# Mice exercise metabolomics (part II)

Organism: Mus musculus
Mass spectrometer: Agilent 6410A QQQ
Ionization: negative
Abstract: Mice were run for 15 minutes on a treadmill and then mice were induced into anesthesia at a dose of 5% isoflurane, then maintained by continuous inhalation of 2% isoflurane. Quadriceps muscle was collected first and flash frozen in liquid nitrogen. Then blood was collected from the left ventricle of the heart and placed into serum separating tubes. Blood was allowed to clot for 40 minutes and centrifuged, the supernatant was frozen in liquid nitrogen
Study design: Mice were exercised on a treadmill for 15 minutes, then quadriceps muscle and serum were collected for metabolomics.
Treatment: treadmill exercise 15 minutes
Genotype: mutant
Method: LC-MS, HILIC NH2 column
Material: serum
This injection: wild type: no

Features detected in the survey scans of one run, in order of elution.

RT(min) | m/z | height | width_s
12.42 | 648.470 | 1.5e3 | 16
12.42 | 263.058 | 1.1e3 | 23
12.42 | 328.064 | 1.0e3 | 10
12.42 | 170.837 | 1.0e3 | 5
12.47 | 195.052 | 3.8e3 | 13
12.47 | 248.045 | 2.3e3 | 78
12.47 | 285.103 | 1.0e3 | 9
12.47 | 388.134 | 8.8e2 | 40
12.50 | 276.052 | 9.5e2 | 49
12.53 | 337.077 | 2.3e3 | 9
12.53 | 116.968 | 9.9e2 | 14
12.55 | 339.036 | 1.6e3 | 39
12.57 | 157.125 | 1.8e3 | 27
12.58 | 327.017 | 1.3e3 | 59
12.58 | 124.009 | 9.9e2 | 37
12.60 | 194.910 | 1.0e3 | 41
12.62 | 331.107 | 1.5e3 | 32
12.62 | 285.100 | 1.3e3 | 14
12.62 | 176.046 | 1.0e3 | 19
12.63 | 174.955 | 1.4e3 | 39
12.63 | 193.054 | 9.7e2 | 8
12.63 | 347.093 | 8.0e2 | 53
12.65 | 345.091 | 1.9e3 | 97
12.65 | 170.834 | 1.3e3 | 45
12.68 | 261.057 | 2.5e3 | 104
12.68 | 339.036 | 1.9e3 | 38
12.68 | 635.358 | 8.4e2 | 44
12.70 | 136.935 | 9.5e2 | 44
12.70 | 647.462 | 9.3e2 | 10
12.72 | 325.021 | 2.8e3 | 71
12.72 | 287.058 | 7.9e2 | 6
12.73 | 145.099 | 2.6e3 | 18
12.73 | 160.843 | 2.5e3 | 202
12.73 | 227.202 | 8.0e2 | 34
12.75 | 287.913 | 1.1e3 | 48
12.75 | 347.089 | 9.8e2 | 13
12.77 | 193.050 | 8.5e2 | 7
12.82 | 288.067 | 9.6e2 | 15
12.83 | 195.036 | 8.7e2 | 4
12.85 | 225.098 | 1.7e3 | 28
12.85 | 271.159 | 9.1e2 | 12
12.87 | 225.101 | 2.3e3 | 12
12.87 | 285.103 | 1.4e3 | 30
12.87 | 132.870 | 9.1e2 | 40
12.88 | 195.812 | 3.6e3 | 194
12.88 | 137.037 | 2.8e3 | 11
12.88 | 154.947 | 2.1e3 | 116
12.90 | 199.806 | 2.2e3 | 82
12.90 | 234.923 | 1.5e3 | 48
12.92 | 274.053 | 2.5e3 | 106
12.92 | 388.132 | 9.3e2 | 30
12.92 | 193.055 | 8.2e2 | 12
12.92 | 159.847 | 8.0e2 | 48
12.93 | 288.910 | 2.7e3 | 76
12.95 | 172.832 | 1.2e3 | 34
12.95 | 159.844 | 9.1e2 | 16
12.95 | 195.034 | 8.5e2 | 11
12.97 | 357.106 | 2.5e3 | 9
12.97 | 333.061 | 9.4e2 | 6
12.97 | 341.032 | 8.8e2 | 52
12.98 | 258.923 | 1.1e3 | 46
12.98 | 263.056 | 1.0e3 | 35
12.98 | 168.838 | 9.5e2 | 49
13.00 | 250.981 | 1.3e3 | 22
13.00 | 209.935 | 1.2e3 | 47
13.00 | 288.067 | 1.1e3 | 21
13.00 | 329.094 | 1.0e3 | 15
13.02 | 331.105 | 1.1e3 | 24
13.03 | 134.896 | 2.9e3 | 188
13.03 | 194.906 | 1.1e3 | 25
13.05 | 470.257 | 1.3e3 | 53
13.05 | 233.925 | 1.3e3 | 70
13.07 | 162.840 | 2.5e3 | 114
13.08 | 136.893 | 1.5e3 | 67
13.08 | 143.109 | 1.2e3 | 45
13.08 | 364.888 | 8.4e2 | 11
13.08 | 389.116 | 8.3e2 | 9
13.13 | 327.021 | 1.1e3 | 12
13.13 | 193.058 | 8.5e2 | 13
13.18 | 285.099 | 9.8e2 | 8
13.20 | 154.014 | 3.4e3 | 9
13.20 | 88.042 | 2.4e3 | 8
13.20 | 191.987 | 1.5e3 | 9
13.20 | 211.971 | 1.5e3 | 9
13.22 | 115.005 | 3.5e3 | 8
13.22 | 114.021 | 1.7e3 | 8
13.22 | 71.015 | 1.2e3 | 6
13.22 | 227.945 | 9.7e2 | 8
13.23 | 169.986 | 1.8e3 | 10
13.23 | 193.054 | 9.4e2 | 9
13.25 | 503.270 | 8.2e2 | 4
13.25 | 132.935 | 7.9e2 | 13
13.28 | 339.032 | 1.2e3 | 9
13.28 | 975.013 | 1.0e3 | 13
13.32 | 301.070 | 1.3e3 | 8
13.32 | 143.109 | 1.1e3 | 28
13.33 | 301.065 | 1.3e3 | 8
13.33 | 285.104 | 1.1e3 | 11
13.33 | 974.511 | 9.0e2 | 14
13.33 | 136.938 | 8.3e2 | 15
